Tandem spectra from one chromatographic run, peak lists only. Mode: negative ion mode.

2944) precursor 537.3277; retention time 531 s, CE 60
productMz 198.9265 | ab 100; productMz 76.6661 | ab 91; productMz 60.2710 | ab 85; productMz 96.7459 | ab 79; productMz 102.0465 | ab 77; productMz 52.0351 | ab 74; productMz 55.7027 | ab 67

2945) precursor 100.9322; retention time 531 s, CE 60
productMz 99.9243 | ab 100; productMz 100.9244 | ab 9; productMz 100.9321 | ab 5; productMz 100.9595 | ab 4

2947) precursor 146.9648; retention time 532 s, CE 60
productMz 61.9869 | ab 100; productMz 87.9239 | ab 3

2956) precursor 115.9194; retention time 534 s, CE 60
productMz 99.9243 | ab 100; productMz 115.9193 | ab 9; productMz 100.9245 | ab 4

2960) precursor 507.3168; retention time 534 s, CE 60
productMz 355.8366 | ab 100; productMz 87.9758 | ab 98; productMz 289.1166 | ab 94; productMz 315.2610 | ab 91; productMz 183.1945 | ab 90; productMz 59.9960 | ab 84; productMz 54.9866 | ab 76

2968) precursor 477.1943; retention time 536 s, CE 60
productMz 99.9242 | ab 100; productMz 116.9273 | ab 53; productMz 96.9589 | ab 36; productMz 207.2124 | ab 26; productMz 179.8340 | ab 25; productMz 187.0197 | ab 24; productMz 61.9869 | ab 23

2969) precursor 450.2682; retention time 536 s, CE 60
productMz 63.9610 | ab 100; productMz 99.9846 | ab 36; productMz 196.1745 | ab 15; productMz 333.1261 | ab 15; productMz 121.9555 | ab 15; productMz 230.1121 | ab 15; productMz 171.0820 | ab 15; productMz 339.3900 | ab 14; productMz 202.1849 | ab 14; productMz 59.0568 | ab 11

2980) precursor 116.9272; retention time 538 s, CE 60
productMz 99.9243 | ab 100; productMz 116.9271 | ab 13; productMz 100.9245 | ab 11

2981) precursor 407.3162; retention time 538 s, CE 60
productMz 407.3171 | ab 100; productMz 402.2798 | ab 98; productMz 167.9334 | ab 94; productMz 392.3273 | ab 86; productMz 387.3718 | ab 80

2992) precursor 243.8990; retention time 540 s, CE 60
productMz 61.9869 | ab 100

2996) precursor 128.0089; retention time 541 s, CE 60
productMz 59.0507 | ab 100; productMz 59.9068 | ab 83; productMz 55.0347 | ab 82; productMz 54.9603 | ab 81

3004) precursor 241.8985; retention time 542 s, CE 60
productMz 103.9187 | ab 100; productMz 61.9870 | ab 22; productMz 92.3430 | ab 4; productMz 93.6331 | ab 3; productMz 87.2762 | ab 3; productMz 62.5911 | ab 2; productMz 64.0183 | ab 2; productMz 51.3924 | ab 2; productMz 50.1994 | ab 2

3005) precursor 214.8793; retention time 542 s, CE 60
productMz 61.9869 | ab 100; productMz 144.0078 | ab 81; productMz 122.8931 | ab 72; productMz 99.9242 | ab 17

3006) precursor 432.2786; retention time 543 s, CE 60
productMz 92.3419 | ab 100; productMz 147.3307 | ab 64; productMz 256.8731 | ab 56; productMz 183.3411 | ab 55; productMz 75.9144 | ab 54; productMz 230.6665 | ab 51; productMz 68.6844 | ab 47; productMz 62.2666 | ab 44

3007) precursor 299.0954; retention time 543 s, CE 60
productMz 99.9243 | ab 100; productMz 116.9270 | ab 81; productMz 115.9190 | ab 8; productMz 172.8859 | ab 6; productMz 100.9318 | ab 5; productMz 82.9871 | ab 5; productMz 82.9227 | ab 5; productMz 212.9705 | ab 5; productMz 58.9168 | ab 4

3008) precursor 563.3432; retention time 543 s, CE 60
productMz 311.2917 | ab 100; productMz 546.6247 | ab 98; productMz 403.3264 | ab 93; productMz 537.2773 | ab 92; productMz 399.1357 | ab 89; productMz 82.8940 | ab 86; productMz 61.9866 | ab 79; productMz 52.9286 | ab 76

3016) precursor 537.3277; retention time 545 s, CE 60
productMz 92.3416 | ab 100; productMz 70.2649 | ab 29; productMz 222.6897 | ab 28; productMz 216.1862 | ab 26; productMz 60.5132 | ab 25; productMz 96.9587 | ab 25; productMz 79.1448 | ab 25; productMz 83.0447 | ab 23; productMz 82.7896 | ab 22

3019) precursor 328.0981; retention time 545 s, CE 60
productMz 99.9245 | ab 100; productMz 286.1600 | ab 10; productMz 75.9395 | ab 10; productMz 92.9781 | ab 9

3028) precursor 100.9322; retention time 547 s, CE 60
productMz 100.9321 | ab 100; productMz 85.9233 | ab 9

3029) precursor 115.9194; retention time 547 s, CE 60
productMz 99.9243 | ab 100; productMz 115.9193 | ab 11; productMz 100.9244 | ab 4

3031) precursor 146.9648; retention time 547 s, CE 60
productMz 61.9869 | ab 100; productMz 87.9236 | ab 3

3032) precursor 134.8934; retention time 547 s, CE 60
productMz 99.9243 | ab 100; productMz 134.8932 | ab 42; productMz 100.9244 | ab 12

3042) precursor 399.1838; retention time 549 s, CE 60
productMz 116.9272 | ab 100; productMz 99.9243 | ab 83; productMz 115.9194 | ab 14; productMz 56.0248 | ab 8; productMz 325.0925 | ab 7; productMz 100.9324 | ab 7

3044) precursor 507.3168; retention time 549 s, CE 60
productMz 92.3442 | ab 100; productMz 92.3390 | ab 43; productMz 393.4644 | ab 26; productMz 96.8304 | ab 25; productMz 233.9369 | ab 24; productMz 85.7413 | ab 24; productMz 87.4363 | ab 23; productMz 53.5669 | ab 21; productMz 114.7645 | ab 21; productMz 74.6313 | ab 20

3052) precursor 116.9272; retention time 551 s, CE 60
productMz 99.9243 | ab 100; productMz 116.9271 | ab 13; productMz 100.9244 | ab 12

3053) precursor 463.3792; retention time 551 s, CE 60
productMz 96.9584 | ab 100; productMz 164.8970 | ab 77; productMz 237.1986 | ab 76; productMz 232.8991 | ab 76; productMz 390.8336 | ab 73; productMz 106.1450 | ab 73; productMz 406.3550 | ab 72; productMz 379.8548 | ab 68; productMz 271.8845 | ab 62

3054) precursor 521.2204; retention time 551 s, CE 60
productMz 375.2909 | ab 100; productMz 421.1748 | ab 81; productMz 99.9240 | ab 81; productMz 199.1182 | ab 72; productMz 223.2837 | ab 71; productMz 67.8880 | ab 55

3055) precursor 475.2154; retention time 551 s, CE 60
productMz 116.9271 | ab 100; productMz 99.9243 | ab 98; productMz 115.9193 | ab 20; productMz 78.9573 | ab 4; productMz 100.9320 | ab 4; productMz 282.1478 | ab 3; productMz 289.9482 | ab 3; productMz 162.1939 | ab 3; productMz 103.0907 | ab 3

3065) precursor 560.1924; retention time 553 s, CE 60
productMz 116.9272 | ab 100; productMz 99.9243 | ab 77; productMz 115.9194 | ab 16; productMz 61.9870 | ab 12; productMz 333.1909 | ab 9; productMz 77.0017 | ab 8

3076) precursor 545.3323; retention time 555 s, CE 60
productMz 406.2386 | ab 100; productMz 494.9184 | ab 97; productMz 480.6744 | ab 87; productMz 95.9954 | ab 86; productMz 140.1646 | ab 84; productMz 61.9866 | ab 83

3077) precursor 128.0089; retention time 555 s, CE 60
productMz 92.3404 | ab 100; productMz 92.3456 | ab 71; productMz 74.3478 | ab 68; productMz 70.4810 | ab 66; productMz 112.4554 | ab 66; productMz 69.4610 | ab 66; productMz 124.2430 | ab 63; productMz 91.8424 | ab 61; productMz 61.2003 | ab 59; productMz 91.3926 | ab 59

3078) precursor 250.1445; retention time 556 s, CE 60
productMz 92.3408 | ab 100; productMz 250.1457 | ab 29; productMz 190.5471 | ab 20; productMz 75.6113 | ab 18; productMz 96.0563 | ab 18; productMz 87.0866 | ab 17

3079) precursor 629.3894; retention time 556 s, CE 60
productMz 133.0641 | ab 100; productMz 583.1327 | ab 99; productMz 320.6890 | ab 88; productMz 139.9306 | ab 88

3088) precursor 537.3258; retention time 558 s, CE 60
productMz 95.9509 | ab 100; productMz 79.9558 | ab 78; productMz 96.9586 | ab 50; productMz 521.1409 | ab 13; productMz 169.1834 | ab 12; productMz 80.9634 | ab 12; productMz 213.9152 | ab 11; productMz 240.8210 | ab 10; productMz 54.9678 | ab 9

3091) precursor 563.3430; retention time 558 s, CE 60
productMz 61.9868 | ab 100; productMz 426.7001 | ab 56; productMz 80.9458 | ab 48; productMz 98.8745 | ab 47; productMz 106.9720 | ab 46

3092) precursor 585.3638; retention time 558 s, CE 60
productMz 133.0648 | ab 100; productMz 424.9473 | ab 85; productMz 182.8686 | ab 76; productMz 99.9246 | ab 74; productMz 96.1171 | ab 66; productMz 55.0697 | ab 66

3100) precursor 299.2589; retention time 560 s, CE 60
productMz 299.2585 | ab 100; productMz 194.0389 | ab 27; productMz 145.0844 | ab 20; productMz 88.9014 | ab 20; productMz 96.1063 | ab 17

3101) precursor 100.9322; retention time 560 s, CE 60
productMz 99.9244 | ab 100; productMz 100.9246 | ab 11; productMz 100.9322 | ab 6; productMz 100.9596 | ab 3

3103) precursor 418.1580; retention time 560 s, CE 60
productMz 99.9244 | ab 100; productMz 118.8985 | ab 50; productMz 61.9868 | ab 15; productMz 119.8982 | ab 5; productMz 333.2119 | ab 4; productMz 90.0786 | ab 3

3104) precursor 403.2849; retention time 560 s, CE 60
productMz 92.3446 | ab 100; productMz 92.3394 | ab 59; productMz 235.2236 | ab 51; productMz 120.5087 | ab 46; productMz 61.8516 | ab 45; productMz 129.4505 | ab 44; productMz 88.5583 | ab 43; productMz 88.0495 | ab 43; productMz 72.9880 | ab 42; productMz 53.7900 | ab 38

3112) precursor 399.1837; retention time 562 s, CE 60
productMz 99.9243 | ab 100; productMz 116.9271 | ab 93; productMz 115.9193 | ab 21; productMz 100.9320 | ab 8; productMz 117.9273 | ab 6; productMz 100.9243 | ab 6

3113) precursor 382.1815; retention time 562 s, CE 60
productMz 99.9244 | ab 100; productMz 115.9197 | ab 6; productMz 97.0008 | ab 4; productMz 125.1525 | ab 4; productMz 185.9570 | ab 4; productMz 330.9241 | ab 4

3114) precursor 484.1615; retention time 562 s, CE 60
productMz 99.9243 | ab 100; productMz 116.9271 | ab 89; productMz 115.9191 | ab 23; productMz 61.9867 | ab 22; productMz 100.9323 | ab 7; productMz 320.0032 | ab 5; productMz 329.7582 | ab 5; productMz 270.8007 | ab 4; productMz 233.0701 | ab 4; productMz 329.6942 | ab 4

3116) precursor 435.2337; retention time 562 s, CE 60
productMz 99.9243 | ab 100; productMz 72.0295 | ab 71; productMz 404.7292 | ab 63; productMz 116.9268 | ab 62; productMz 309.2957 | ab 60; productMz 259.1144 | ab 58; productMz 74.0779 | ab 48

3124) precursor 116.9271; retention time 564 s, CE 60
productMz 99.9243 | ab 100; productMz 100.9244 | ab 13; productMz 116.9271 | ab 13

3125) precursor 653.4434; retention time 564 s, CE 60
productMz 421.8968 | ab 100; productMz 50.9086 | ab 94; productMz 314.9952 | ab 92; productMz 195.1291 | ab 88; productMz 198.9312 | ab 84; productMz 60.9776 | ab 74

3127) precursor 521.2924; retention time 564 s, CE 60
productMz 79.9558 | ab 100; productMz 96.9588 | ab 12; productMz 95.9505 | ab 9; productMz 69.0803 | ab 6; productMz 206.0368 | ab 6; productMz 99.0547 | ab 5; productMz 59.0433 | ab 5

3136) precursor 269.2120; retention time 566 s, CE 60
productMz 92.3412 | ab 100; productMz 96.3118 | ab 27; productMz 97.3246 | ab 25; productMz 163.1466 | ab 25; productMz 149.3337 | ab 25; productMz 89.5776 | ab 24; productMz 87.3749 | ab 24; productMz 52.1117 | ab 23; productMz 60.1088 | ab 23

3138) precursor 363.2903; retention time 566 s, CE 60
productMz 73.0918 | ab 100; productMz 122.0362 | ab 99; productMz 273.0753 | ab 99; productMz 129.1271 | ab 98

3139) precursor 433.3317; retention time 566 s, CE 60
productMz 92.3399 | ab 100; productMz 162.0677 | ab 64; productMz 92.3451 | ab 62; productMz 190.2442 | ab 46; productMz 265.9674 | ab 45; productMz 278.4511 | ab 44; productMz 80.7969 | ab 42; productMz 59.1565 | ab 42; productMz 50.2863 | ab 39

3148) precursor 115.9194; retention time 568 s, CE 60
productMz 99.9243 | ab 100; productMz 115.9193 | ab 11; productMz 100.9244 | ab 5

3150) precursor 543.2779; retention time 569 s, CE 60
productMz 115.9193 | ab 100; productMz 99.9245 | ab 41; productMz 100.9323 | ab 27; productMz 116.9268 | ab 8; productMz 61.9871 | ab 6; productMz 60.9462 | ab 6

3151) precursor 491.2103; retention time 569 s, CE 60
productMz 99.9243 | ab 100; productMz 116.9272 | ab 77; productMz 115.9194 | ab 14; productMz 204.9200 | ab 9; productMz 328.7621 | ab 9; productMz 122.0361 | ab 8

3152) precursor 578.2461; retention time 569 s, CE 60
productMz 61.9869 | ab 100; productMz 555.2927 | ab 82; productMz 96.8975 | ab 80; productMz 130.8276 | ab 71

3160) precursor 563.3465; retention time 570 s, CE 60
productMz 61.9868 | ab 100; productMz 161.1324 | ab 7; productMz 474.2906 | ab 7; productMz 495.6661 | ab 7; productMz 52.0050 | ab 6; productMz 51.9343 | ab 5

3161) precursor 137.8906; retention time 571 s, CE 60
productMz 99.9243 | ab 100; productMz 93.0331 | ab 38; productMz 100.9240 | ab 32; productMz 137.8903 | ab 17; productMz 101.9227 | ab 8

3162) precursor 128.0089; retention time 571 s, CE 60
productMz 78.9161 | ab 100; productMz 50.8987 | ab 98; productMz 103.4770 | ab 97; productMz 76.0169 | ab 87; productMz 67.4031 | ab 86

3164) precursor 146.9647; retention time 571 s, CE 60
productMz 61.9869 | ab 100

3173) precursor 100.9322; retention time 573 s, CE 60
productMz 99.9243 | ab 100; productMz 100.9245 | ab 10; productMz 100.9321 | ab 6; productMz 100.9593 | ab 2

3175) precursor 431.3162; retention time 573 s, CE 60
productMz 61.9867 | ab 100; productMz 425.5125 | ab 76; productMz 127.1683 | ab 76; productMz 99.0763 | ab 74; productMz 76.0617 | ab 70; productMz 116.0432 | ab 69

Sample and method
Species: Rattus norvegicus
MS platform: Thermo Q Exactive Orbitrap
Dose: 100 mg/kg body weight
Time: 2 weeks
Material: feces
Health: CCl4-induced liver fibrosis
Sample: chromatography: Reversed phase; ACQUITY UPLC HSS T3 (100 x 2.1mm, 1.8um); treatment: 40% CCl4 + corn oil(Two times each week)
Project: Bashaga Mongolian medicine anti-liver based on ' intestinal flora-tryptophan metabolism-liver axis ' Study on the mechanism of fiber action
